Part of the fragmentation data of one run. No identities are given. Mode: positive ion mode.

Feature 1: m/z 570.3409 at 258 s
strong (>30%): 184.0726
medium (5-30%): 556.2170 552.3280 546.0206 534.3171 533.4136 510.5034 496.2722 369.7186 366.0736 351.2271 323.9892 306.9413 285.1278 233.0646 227.1037 213.1263 202.9176 186.0852 170.9967 165.0551 164.9351 144.1209 125.0054 105.1028 104.1059 98.9829 84.0794

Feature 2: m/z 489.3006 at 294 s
strong (>30%): 489.2970 470.2848 413.2706
medium (5-30%): 487.2399 471.1532 452.2539 432.2730 430.1843 422.2353 404.1784 375.0656 373.0396 367.0781 352.1812 342.6666 328.9346 311.1100 308.1368 305.2440 294.0851 282.0480 263.1208 242.1523 236.9620 227.1305 225.1337 223.0952 121.1003

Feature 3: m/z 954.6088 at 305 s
strong (>30%): 488.2993
medium (5-30%): 933.1025 504.2592 490.3048 489.3024 488.1129 467.3167 449.3003 431.3001 413.2954
weak (<5%): 653.1669 510.3050 468.3297 466.3100 448.3020 430.2937 229.1298 210.0523

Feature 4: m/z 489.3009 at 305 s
strong (>30%): 489.3015 470.2875
medium (5-30%): 487.1077 482.2065 471.2957 460.0566 430.1384 414.2759 413.2626 375.2654 360.8659 351.1631 343.2368 340.2530 313.2063 297.0169 243.0654 223.1514 218.1025 217.0792 215.1622 209.1253 204.9725 176.9797 130.0627 106.0816 98.0180 91.0535

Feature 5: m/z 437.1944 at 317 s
strong (>30%): 437.1954
medium (5-30%): 415.1871 346.9935 338.9609 323.0421 317.9816 308.0642 304.1343 274.8870 266.1318 260.9365 242.1754 226.1434 211.9963 184.0737 171.0048 168.9832 166.9994 158.0145 156.0753 149.0960 129.1014 120.1203 120.0767 109.1061 107.0479 97.9731 95.0807

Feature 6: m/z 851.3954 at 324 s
strong (>30%): 438.1964 437.1936
medium (5-30%): 732.7828 711.7881 661.1859 649.3982 621.5240 598.0616 576.1379 526.0380 525.0037 509.9327 484.1031 455.1710 439.1957 438.2738 438.2363 415.2073 403.2476 353.2301 312.3241 301.0492 245.1526 237.1425 193.1194 184.0732 142.9347 135.0823

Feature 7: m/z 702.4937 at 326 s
strong (>30%): 288.2899
medium (5-30%): 439.2063 437.1878 409.1784 290.3020 289.2921 288.3239
weak (<5%): 667.3936 663.2239 570.2460 522.7422 520.8806 513.2597 509.0038 439.0647 427.1713 406.2148 404.8338 387.8809 355.2503 343.9149 299.0657 289.1797 255.1911 227.1004 208.1868 150.9728

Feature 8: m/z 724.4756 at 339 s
strong (>30%): 438.1961 437.1941
medium (5-30%): 722.3700 686.2626 660.8047 652.4054 626.8925 509.7979 474.8666 455.2048 454.1621 448.1876 442.9553 439.1995 437.2665 415.2184 414.2549 411.1656 407.7427 392.1009 361.0398 310.1568 267.0626 249.1338 240.1641 230.1631 215.0722 213.0854

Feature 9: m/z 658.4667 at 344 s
strong (>30%): 244.2618
medium (5-30%): 574.3074 545.3284 534.8558 487.1701 472.8851 469.9588 466.7668 437.1945 406.2552 381.0603 369.9745 336.9321 326.6529 309.1321 289.2982 288.2848 258.9809 247.1675 245.2665 235.7366 227.1365 217.0355 195.0830 191.0697 184.0976 169.0087 142.9362

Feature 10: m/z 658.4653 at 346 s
strong (>30%): 244.2626
medium (5-30%): 565.1759 504.9175 497.7163 483.1937 481.2468 454.1155 437.1948 396.7316 393.0067 378.1824 377.0352 367.8933 363.3740 356.0901 303.2293 289.2946 280.0350 274.8896 263.1754 262.8853 256.1319 245.2745 244.0862 237.0105 184.0759 158.9625 140.8958

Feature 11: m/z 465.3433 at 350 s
strong (>30%): 184.0732
medium (5-30%): 380.9203 324.1963 313.1115 307.1325 306.3179 286.1118 282.2778 280.0949 274.9093 264.2655 256.0333 245.2708 229.0457 225.1425 199.2136 189.0635 185.0753 184.1055 179.9700 155.0001 147.1167 124.9967 123.1144 114.0951 87.0970 86.0916 74.0567

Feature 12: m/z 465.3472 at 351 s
strong (>30%): 184.0721
medium (5-30%): 463.1873 448.3350 423.2200 412.2910 397.1475 373.0586 359.2630 340.1651 337.2458 317.2475 295.0778 289.2913 284.9127 283.2820 264.2633 259.1759 254.1443 249.1463 244.2570 242.8920 235.0594 233.1342 188.1490 160.9512 147.1202 142.9352 125.0030

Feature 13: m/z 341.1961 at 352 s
strong (>30%): 267.1214 163.1111 107.0475
medium (5-30%): 331.2280 327.0914 296.2914 243.0936 240.2286 206.1242 200.1914 197.0956 193.1914 183.1737 170.9187 164.1149 153.0267 150.0657 149.0588 148.0853 147.0801 131.0486 121.0697 119.0788 119.0484 109.0623 108.0661 93.8556 79.0584

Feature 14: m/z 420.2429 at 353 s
strong (>30%): 420.2429 380.1568 373.6773 358.0211 353.2229 319.1945 295.1941 295.1429 288.9400 282.0648 276.1998 271.2011 229.0639 228.1443 221.1577 205.0440 197.0788 191.0505 184.0842 157.0935 154.9755 142.9396 129.1283 119.0853 117.0721 111.0706 110.0715 80.0584

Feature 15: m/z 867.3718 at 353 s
strong (>30%): 453.1670
medium (5-30%): 809.5952 615.3453 607.1234 606.5750 552.1503 533.1775 527.0556 501.8852 490.2987 479.1086 466.3504 462.1530 459.2688 456.1647 455.1666 454.3405 454.1730 452.2244 438.1975 437.1928 428.9237 421.2802 386.9697 336.2466 288.2849 215.1595 184.0788

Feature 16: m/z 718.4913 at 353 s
strong (>30%): 304.2847
medium (5-30%): 437.1946 305.2865 304.3275
weak (<5%): 357.2504 337.1329 122.0809

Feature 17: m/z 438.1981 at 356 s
strong (>30%): 438.2009 422.2434 361.1080 355.2168 338.2054 337.2067 337.1730 327.2279 303.2399 303.1196 301.1838 297.1645 253.1219 251.1145 241.0616 240.1427 220.1626 211.0014 196.0921 185.1374 170.9135 159.1206 144.9548 110.0736 108.0909
medium (5-30%): 297.2502 156.0760 98.9848

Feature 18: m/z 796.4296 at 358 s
strong (>30%): 303.2291
medium (5-30%): 606.2265 544.2606 525.2173 512.3276 439.1436 438.1939 437.1931 425.1644 424.1690 421.1408 419.2623 418.1671 401.1982 373.1620 352.9758 322.2306 321.1931 319.2047 304.2301 300.9868 288.2924 267.1169 244.1513 184.0731 134.1039 120.0872 119.0851

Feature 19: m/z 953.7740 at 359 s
strong (>30%): 288.2891
medium (5-30%): 824.3492 755.4036 746.9373 611.0717 595.0752 577.0491 573.1592 560.1750 559.0892 545.1467 542.3256 541.1672 509.0843 507.0366 438.2036 398.8048 396.2287 389.7700 319.1869 314.8689 289.3249 289.2894 279.1540 247.1359 209.1486 184.0731 135.0863

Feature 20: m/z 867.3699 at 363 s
strong (>30%): 454.1692 453.1672
medium (5-30%): 455.1659 437.1938

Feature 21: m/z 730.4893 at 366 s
strong (>30%): 437.1926 317.3229 316.3200 316.2845
medium (5-30%): 660.8292 567.1590 438.1997 434.2041 415.2134 373.1808 353.2518 339.2858 319.3180 318.2962 317.2865 315.3068 314.3503 314.1917 313.3642 313.3150 298.2715 290.2484 281.2676 251.1486 207.1895 184.0700 121.0978 119.0850

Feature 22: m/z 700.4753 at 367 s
strong (>30%): 288.2887 286.2748 268.2617
medium (5-30%): 438.2007 437.1908 417.2256 415.2084 288.2478 287.2774 269.2655 264.2405 231.7853 119.0840
weak (<5%): 584.9067 515.1165 455.1748 409.2369 391.2155 336.2242 310.0201 234.0941 227.2650 135.0846

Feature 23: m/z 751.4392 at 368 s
strong (>30%): 438.1960 437.1955
medium (5-30%): 453.1721 439.2018 335.2203
weak (<5%): 333.2924

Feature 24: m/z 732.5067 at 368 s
strong (>30%): 437.1919 318.3009 316.3208
medium (5-30%): 630.5120 453.1606 438.1923 415.2141 327.1923 322.2000 321.2329 320.1827 319.3046 317.3242 311.0261 300.2890 282.2772 281.1373 251.8145 224.8983 184.0788 119.0823 117.0894 112.0197 109.1018 81.0719
weak (<5%): 316.3917 275.1603 111.0411

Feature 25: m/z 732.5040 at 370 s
strong (>30%): 437.1976 318.3007 316.3211
medium (5-30%): 438.1968 415.2153 320.3062 319.3061 317.3240 300.2918 282.2842 119.0838
weak (<5%): 321.2023

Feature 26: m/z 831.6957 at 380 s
strong (>30%): 184.0750
medium (5-30%): 831.6973 711.1364 690.7070 688.6503 657.3351 647.3386 632.4498 627.9237 624.9337 591.5801 509.4169 500.1454 483.1460 445.2261 437.2218 431.1249 420.1914 418.1972 378.0320 366.1419 362.9538 337.2387 293.1791 259.1249 186.0884 141.1037 111.1167

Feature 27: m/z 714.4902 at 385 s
strong (>30%): 283.2804 282.2776
medium (5-30%): 643.0098 576.2036 514.1553 485.0735 466.4092 445.0030 439.1972 437.1930 321.2069 311.1274 302.8793 302.3018 300.2876 300.1801 293.1783 286.0651 252.2701 233.2096 214.2066 186.0713 164.9246 139.0471 136.0745 135.0822 120.0893 100.0694

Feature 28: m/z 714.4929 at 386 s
strong (>30%): 282.2794
medium (5-30%): 711.2883 600.1917 523.1188 463.3535 457.0934 438.1856 437.1904 402.1602 375.2111 369.1024 343.1296 301.2959 300.3208 300.2894 297.2907 284.3021 283.3341 283.2808 281.1467 280.8968 264.2708 252.2713 198.0479 163.9074 155.0716 133.0676 97.1049

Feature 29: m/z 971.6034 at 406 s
strong (>30%): 518.3241
medium (5-30%): 965.3721 953.0837 834.5293 747.4058 683.1996 635.3276 568.3400 551.1372 530.1726 520.3300 520.2824 519.3290 518.5111 518.2576 499.2684 498.3438 498.2535 496.3399 481.3171 376.1907 366.1420 316.3350 292.0876 204.0887 184.0680 105.1150 104.1069

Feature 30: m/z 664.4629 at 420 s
strong (>30%): 277.2147 177.1112 133.0854 121.0661 89.0586
medium (5-30%): 545.3273 536.3145 486.2578 485.2646 349.2703 322.2405 321.2393 278.2221 275.2019 271.2471 264.2737 259.2036 237.1122 233.1892 221.1385 209.1160 184.0702 179.1339 167.1122 165.0933 164.9198 131.0896 131.0724

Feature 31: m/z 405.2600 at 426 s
strong (>30%): 405.2600
medium (5-30%): 403.2683 346.1051 324.1790 321.2259 311.3138 309.3283 306.2385 300.0641 299.1695 293.1363 279.2178 270.1810 264.2680 252.1018 218.1676 202.1002 185.0782 184.0697 156.0589 151.1539 142.0594 133.0688 130.8440 107.0478 95.0826 90.0927 86.0946

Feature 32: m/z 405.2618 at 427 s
strong (>30%): 405.2619
medium (5-30%): 403.1803 362.1554 358.3141 341.2627 308.8493 299.3206 296.3293 293.1997 293.1310 289.0686 245.2027 226.1670 190.0683 184.0722 173.0983 157.0662 155.1068 147.1169 136.0634 135.0049 132.1044 131.0054 125.0010 123.0796 107.0909 106.0485 81.0665

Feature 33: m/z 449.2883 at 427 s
strong (>30%): 449.2921
medium (5-30%): 419.1777 377.1940 359.2560 348.2680 327.1718 308.3116 306.0575 305.2443 293.2099 291.6938 244.1735 238.0589 227.1996 216.1405 209.1893 188.0730 187.1200 184.0741 177.0329 173.1480 173.0957 149.0303 147.1169 139.0686 121.0654 111.0435 105.0620

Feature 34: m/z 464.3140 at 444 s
strong (>30%): 464.3081 461.9314 428.0971 421.3174 408.3659 399.2784 377.1904 337.1562 310.3080 292.1185 284.0617 272.2107 270.2758 265.2666 241.1329 233.1164 197.1488 184.0725 174.0779 166.0630 161.1281 156.0714 134.0674 113.1101 81.0326
medium (5-30%): 296.1485 284.0382 132.1022

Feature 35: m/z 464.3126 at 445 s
strong (>30%): 464.3073
medium (5-30%): 446.3549 428.1745 393.2946 377.1939 362.3593 338.2469 337.1664 323.1843 302.1436 300.1945 300.1118 295.2076 294.2180 235.1326 218.0117 199.0875 186.0897 183.1010 175.0783 165.0498 142.0260 137.0924 127.0348 124.9986 121.0652 120.0796 97.1051

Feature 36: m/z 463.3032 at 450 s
strong (>30%): 463.3026
medium (5-30%): 199.0935 186.0864 184.0714
weak (<5%): 441.8055 437.1217 418.2985 391.2591 378.2037 337.1597 239.9209 237.1118 231.0779 227.0645 214.1197 184.1029 171.1369 168.1182 156.0751 152.0862 149.1320 139.0737 135.1188 111.0391 105.0680 104.1044 103.0524 97.0992

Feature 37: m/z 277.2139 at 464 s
strong (>30%): 149.0234
medium (5-30%): 245.0935 219.2109 217.2083 213.2393 211.1255 203.0958 195.1440 185.1347 179.1097 177.1253 157.0411 154.9061 153.1274 150.0239 146.0578 143.0917 121.9022 121.0311 110.1090 107.0887 96.0848 91.0536
weak (<5%): 151.0168 150.0924

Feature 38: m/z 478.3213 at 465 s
strong (>30%): 478.3199
medium (5-30%): 476.3408 475.4172 475.3210 424.8781 423.2953 397.2785 339.2860 331.3075 331.2605 321.2362 301.1769 293.2199 264.2700 248.1372 220.0033 217.0736 211.0563 207.0584 189.0691 184.0736 159.0754 156.0712 140.0666 131.0850 120.0895 111.0874 95.0844

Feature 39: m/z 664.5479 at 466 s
strong (>30%): 366.2974 321.2401
medium (5-30%): 521.5098 520.5132 502.4964 367.2989 365.2648 343.2178 322.2430 319.2403 282.2792 264.2726 184.0718 91.0535
weak (<5%): 529.2751 368.3018 365.2134 363.2445 363.1569 349.2511 345.2801 339.1539 321.3014 321.1753 243.8439 138.0505 137.0550 93.0667

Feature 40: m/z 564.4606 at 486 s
strong (>30%): 564.4607 270.2789
medium (5-30%): 562.4413 561.5015 561.3917 481.3830 399.1781 382.2521 347.3184 337.3259 291.2181 288.2946 286.3080 277.2155 272.2788 270.3113 267.0106 265.1396 264.2632 221.0776 207.1040 198.9695 175.1255 139.0848 135.0009 133.0815 123.1122 96.0871

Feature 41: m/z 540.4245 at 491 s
strong (>30%): 270.2780 264.2683
medium (5-30%): 540.4244 297.1675 282.2774 271.2823 265.2718 252.2670 197.0789 169.0849 88.0750
weak (<5%): 95.0874

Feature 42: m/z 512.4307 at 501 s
strong (>30%): 512.4316 510.5605 492.5384 451.3319 270.2784 269.1726 213.1141
medium (5-30%): 510.3917 454.3438 452.3303 443.3063 379.7570 288.2883 282.3122 271.2788 271.0959 269.2540 242.2973 204.0898 200.0588 169.0774 138.0525 131.0438 130.0830 130.0490 101.0702 98.0573 85.0242

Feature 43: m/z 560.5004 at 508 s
strong (>30%): 560.5011
medium (5-30%): 557.2063 421.3670 403.3529 398.3767 390.0649 376.2176 337.1839 319.2229 317.2017 313.2595 305.2124 304.2793 288.2713 283.2611 270.2785 269.2862 251.1208 239.2441 235.1022 231.1203 219.1766 121.0609 99.0422 98.9849 97.0993 87.0452 49.0587

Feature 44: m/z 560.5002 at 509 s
strong (>30%): 560.5020 270.2796 219.1743
medium (5-30%): 428.3929 421.3536 365.2791 350.2405 321.1936 309.1847 306.2799 298.1695 297.1715 287.3070 274.1916 264.2765 256.2531 236.1092 223.0924 219.2110 204.1427 199.0540 184.0734 133.0909 130.0991 122.0669 110.0778 107.0868 106.0629

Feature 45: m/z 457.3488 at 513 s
strong (>30%): 457.3499
medium (5-30%): 415.4054 341.2260 280.2735 268.2956 242.7498 235.1694 213.0480 212.0945 211.1576 207.1873 191.1028 189.1622 184.0735 172.0851 168.1211 168.0772 167.0428 159.1154 156.0837 154.1255 151.1514 145.0986 125.0010 119.0897 114.0018 109.0998 91.0556

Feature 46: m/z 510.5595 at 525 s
strong (>30%): 510.5611 508.5836 508.5440
medium (5-30%): 508.2816 494.5500 492.5497 465.3156 451.3326 392.2029 371.2635 285.2984 283.3109 282.3116 270.2797 258.2793 256.2573 254.2835 228.2249 227.1601 205.1631 158.0564 140.1158 133.1090 132.0903 126.1010 124.8629 117.0611 89.0445

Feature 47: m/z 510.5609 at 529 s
strong (>30%): 510.5579 508.5739 254.2832
medium (5-30%): 492.5541 452.3381 402.2183 311.2991 298.3202 286.3156 282.3151 270.3112 270.2751 264.2705 255.2849 243.0469 230.0968 228.0870 227.0674 219.1637 215.1447 211.0908 195.0079 184.0729 177.1094 164.0629 140.1418 126.0520 122.8587

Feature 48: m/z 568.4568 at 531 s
strong (>30%): 568.4561 299.3165 298.3127
medium (5-30%): 525.3994 477.4427 433.3062 408.2442 393.3020 354.8642 340.2932 301.1330 297.1699 290.0760 286.3114 280.2677 270.2750 270.1149 264.2690 240.1947 230.0782 215.0901 209.1974 169.0826 144.0991 135.0170 90.0924 85.1067 62.9297

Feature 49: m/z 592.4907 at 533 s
strong (>30%): 592.4931 298.3137
medium (5-30%): 590.5857 590.4806 580.4493 577.5746 568.2160 510.4128 427.1588 378.3099 364.2801 335.2118 322.2146 321.2070 316.3248 305.2402 303.1843 292.2537 283.2809 264.2632 253.0679 221.1190 175.1071 164.1546 125.0030 104.1044 102.0880 88.0364

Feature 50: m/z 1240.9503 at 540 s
strong (>30%): 704.5754 703.5722
medium (5-30%): 726.5734 725.5562 705.5840 704.0660 703.8815 703.7495 701.3680 629.6278 614.5017 599.5085 493.4062 480.6931 274.0925 184.1271 184.0737 151.8975
weak (<5%): 869.5143 857.4465 852.6627 769.5818 756.5407 723.2844 702.4529 527.2010 325.2709 204.0799

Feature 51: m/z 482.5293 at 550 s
strong (>30%): 482.5280
medium (5-30%): 480.5577 480.3398 473.8878 465.5128 464.5159 365.3123 354.9841 286.3076 282.3131 272.2951 258.2759 255.2853 254.2842 254.2519 240.2687 240.0931 226.2513 204.0855 199.1405 151.1462 147.0756 140.0711 120.0875 116.0525 104.0698 101.0722 85.0261

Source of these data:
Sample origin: Homo sapiens sputum microbiota with fermented food microbes
MS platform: maXis
Material: cystic fibrosis sputum
Treatment: co-culture with fermented food FF12
Title: CF Sputum vs. Food
